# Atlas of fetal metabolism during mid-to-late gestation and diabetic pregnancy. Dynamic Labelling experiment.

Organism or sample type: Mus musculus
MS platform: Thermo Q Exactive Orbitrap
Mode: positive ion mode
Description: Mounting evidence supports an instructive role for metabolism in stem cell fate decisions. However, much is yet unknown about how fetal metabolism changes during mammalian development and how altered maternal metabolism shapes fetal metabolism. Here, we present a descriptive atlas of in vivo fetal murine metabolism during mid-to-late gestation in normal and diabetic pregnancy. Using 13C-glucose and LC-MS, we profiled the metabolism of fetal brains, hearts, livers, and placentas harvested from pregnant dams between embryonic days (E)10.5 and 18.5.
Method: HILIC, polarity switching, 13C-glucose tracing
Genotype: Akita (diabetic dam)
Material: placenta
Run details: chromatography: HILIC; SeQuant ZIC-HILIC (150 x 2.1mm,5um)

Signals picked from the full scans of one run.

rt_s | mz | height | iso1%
18 | 212.0862 | 7.9e3 | -
22 | 424.3610 | 2.2e3 | -
25 | 212.1037 | 8.1e3 | -
25 | 348.8414 | 2.1e3 | -
25 | 250.1770 | 1.5e3 | -
35 | 90.0916 | 3.6e4 | -
39 | 314.3041 | 1.9e3 | -
39 | 129.1272 | 1.6e3 | -
42 | 112.1266 | 2.5e3 | -
46 | 212.1050 | 9.7e3 | -
46 | 199.1323 | 2.0e3 | -
49 | 112.0989 | 5.8e3 | -
49 | 200.1276 | 2.3e3 | -
49 | 432.2783 | 2.3e3 | -
49 | 182.1171 | 2.2e3 | -
49 | 103.0947 | 2.1e3 | -
49 | 264.1583 | 2.0e3 | -
49 | 136.0866 | 1.9e3 | -
52 | 113.1112 | 3.0e3 | -
52 | 193.1219 | 2.0e3 | -
52 | 112.2073 | 1.8e3 | -
56 | 357.9879 | 6.1e3 | -
56 | 318.8988 | 4.5e3 | -
56 | 212.0802 | 3.6e3 | -
56 | 346.8981 | 2.8e3 | -
56 | 148.1116 | 1.9e3 | -
56 | 371.3138 | 1.7e3 | -
59 | 486.8369 | 5.4e3 | -
59 | 552.8079 | 4.4e3 | -
59 | 402.0140 | 3.0e3 | -
59 | 500.8223 | 2.4e3 | -
59 | 592.8002 | 2.2e3 | -
59 | 132.0805 | 2.0e3 | -
59 | 275.9126 | 1.8e3 | -
63 | 100.0759 | 4.3e4 | -
63 | 380.8732 | 1.7e4 | -
63 | 296.0504 | 9.1e3 | -
63 | 290.8830 | 7.6e3 | -
63 | 306.9058 | 5.5e3 | -
63 | 467.9854 | 3.6e3 | -
63 | 402.8807 | 3.5e3 | -
63 | 396.8468 | 2.7e3 | -
63 | 472.8364 | 2.3e3 | -
63 | 181.0854 | 2.2e3 | -
66 | 446.8447 | 1.1e4 | -
66 | 362.0218 | 6.3e3 | -
66 | 317.9957 | 6.0e3 | -
66 | 424.8623 | 4.0e3 | -
66 | 412.8698 | 3.9e3 | -
66 | 423.9591 | 3.8e3 | -
66 | 288.8955 | 3.3e3 | -
66 | 265.9173 | 3.2e3 | -
66 | 184.9195 | 2.9e3 | -
66 | 314.9015 | 2.5e3 | -
66 | 372.8770 | 2.3e3 | -
66 | 507.9775 | 2.3e3 | -
66 | 106.0651 | 2.0e3 | -
66 | 155.0810 | 1.9e3 | -
66 | 168.1015 | 1.9e3 | -
66 | 328.8876 | 1.8e3 | -
69 | 356.8542 | 4.5e3 | -
69 | 366.8723 | 3.9e3 | -
69 | 388.8538 | 2.9e3 | -
69 | 202.9328 | 2.8e3 | -
69 | 148.0963 | 2.7e3 | -
69 | 166.0859 | 2.6e3 | -
73 | 610.1813 | 2.0e3 | -
73 | 101.1156 | 2.0e3 | -
73 | 155.1539 | 1.7e3 | -
76 | 90.0916 | 3.9e4 | -
76 | 344.8904 | 3.3e3 | -
76 | 271.1158 | 2.3e3 | -
76 | 476.3043 | 2.2e3 | -
76 | 126.1023 | 2.0e3 | -
76 | 143.0700 | 1.9e3 | -
79 | 144.9817 | 3.6e4 | 5
79 | 308.8489 | 2.2e3 | -
79 | 258.2419 | 2.2e3 | -
79 | 214.1794 | 2.0e3 | -
79 | 280.1612 | 1.9e3 | -
79 | 165.1019 | 1.9e3 | -
79 | 226.1219 | 1.8e3 | -
79 | 153.0654 | 1.7e3 | -
83 | 304.8983 | 4.2e3 | -
86 | 314.0162 | 3.6e3 | -
90 | 80.9483 | 9.0e3 | -
93 | 102.1279 | 2.2e4 | -
93 | 112.0997 | 5.1e3 | -
96 | 193.0943 | 4.3e4 | -
96 | 144.9818 | 4.0e4 | -
96 | 112.1082 | 3.7e4 | -
111 | 768.5861 | 8.0e4 | -
117 | 205.0854 | 8.2e4 | -
117 | 313.1421 | 7.8e4 | -
117 | 85.0278 | 7.6e4 | -
117 | 313.1741 | 4.4e4 | -
120 | 186.1121 | 6.9e4 | -
120 | 183.1013 | 6.2e4 | -
120 | 647.4560 | 6.2e4 | 48
120 | 122.0963 | 5.9e4 | -
120 | 112.1161 | 4.7e4 | -
120 | 193.1331 | 3.5e4 | -
123 | 185.1280 | 8.9e4 | -
123 | 135.1013 | 5.8e4 | -
123 | 166.1222 | 5.5e4 | -
123 | 125.1071 | 2.6e4 | -
127 | 213.0935 | 2.3e4 | -
130 | 130.0649 | 8.5e4 | -
130 | 234.9170 | 6.0e4 | -
130 | 90.0916 | 4.5e4 | -
130 | 193.0943 | 4.5e4 | -
130 | 115.0947 | 4.2e4 | -
130 | 141.1131 | 3.6e4 | -
130 | 255.1444 | 2.4e4 | -
130 | 166.9745 | 1.5e4 | -
130 | 252.0243 | 1.3e4 | -
133 | 88.0760 | 9.2e4 | -
133 | 168.9455 | 3.0e4 | -
133 | 112.1081 | 2.8e4 | -
133 | 340.8807 | 2.1e4 | -
133 | 112.1073 | 1.8e4 | -
133 | 296.0503 | 1.3e4 | -
133 | 380.8729 | 1.1e4 | -
133 | 125.0820 | 8.4e3 | -
136 | 198.0521 | 3.1e4 | -
136 | 303.1983 | 2.2e4 | -
136 | 175.1073 | 1.2e4 | -
136 | 124.0755 | 1.2e4 | -
136 | 109.0761 | 8.8e3 | -
139 | 208.1538 | 3.7e4 | -
139 | 212.0322 | 2.8e4 | -
139 | 134.0809 | 2.7e4 | -
139 | 112.0506 | 1.9e4 | -
139 | 183.1124 | 1.7e4 | -
139 | 220.1084 | 1.5e4 | -
139 | 121.0395 | 1.3e4 | -
139 | 266.9136 | 1.2e4 | -
139 | 240.0946 | 8.2e3 | -
139 | 218.1099 | 6.4e3 | -
139 | 357.9879 | 5.8e3 | -
143 | 136.0615 | 8.0e4 | -
143 | 112.1148 | 7.3e4 | -
143 | 112.1171 | 3.7e4 | -
143 | 250.8908 | 1.9e4 | -
143 | 112.1182 | 1.5e4 | -
143 | 213.0839 | 1.4e4 | -
143 | 290.8830 | 1.4e4 | -
143 | 120.0555 | 1.3e4 | -
143 | 120.0444 | 1.2e4 | -
143 | 317.9958 | 6.0e3 | -
146 | 169.0605 | 2.9e4 | -
146 | 113.1090 | 1.9e4 | -
146 | 127.0862 | 1.1e4 | -
146 | 121.9660 | 8.4e3 | -
146 | 192.0648 | 8.4e3 | -
146 | 101.0792 | 6.0e3 | -
146 | 270.1050 | 5.6e3 | -
149 | 86.0604 | 7.6e4 | -
149 | 144.9817 | 7.4e4 | -
149 | 124.0867 | 3.8e4 | -
149 | 146.9799 | 3.0e4 | -
149 | 183.0734 | 2.7e4 | -
149 | 161.0916 | 2.4e4 | -
149 | 285.2888 | 9.4e3 | -
149 | 155.0810 | 6.7e3 | -
153 | 130.0860 | 4.7e4 | -
153 | 125.0706 | 3.8e4 | -
153 | 120.0654 | 2.1e4 | -
156 | 221.1691 | 4.2e4 | 19
156 | 80.0494 | 1.6e4 | -
156 | 302.3041 | 1.3e4 | -
156 | 536.1626 | 8.9e3 | -
156 | 99.0806 | 6.6e3 | -
156 | 283.1738 | 5.0e3 | -
156 | 96.0801 | 4.8e3 | -
159 | 175.0472 | 8.3e4 | -
159 | 119.0603 | 3.7e4 | -
159 | 220.1318 | 2.5e4 | -
159 | 127.0500 | 1.8e4 | -
159 | 108.0445 | 1.7e4 | -
159 | 96.0446 | 1.6e4 | -
159 | 108.0808 | 1.0e4 | -
159 | 116.1068 | 8.9e3 | -
159 | 187.0960 | 6.5e3 | -
159 | 327.0066 | 6.4e3 | -
163 | 112.1079 | 4.1e4 | -
163 | 170.0919 | 2.1e4 | -
163 | 79.0415 | 2.0e4 | -
163 | 177.0654 | 1.5e4 | -
163 | 123.0652 | 1.5e4 | -
163 | 128.0704 | 1.3e4 | -
163 | 154.0971 | 1.1e4 | -
163 | 206.0806 | 9.6e3 | -
163 | 165.0905 | 4.9e3 | -
163 | 158.0960 | 4.7e3 | -
166 | 90.0552 | 3.7e4 | -
166 | 113.1091 | 2.1e4 | -
166 | 187.1072 | 1.6e4 | -
166 | 153.0588 | 1.4e4 | -
166 | 97.0398 | 9.3e3 | -
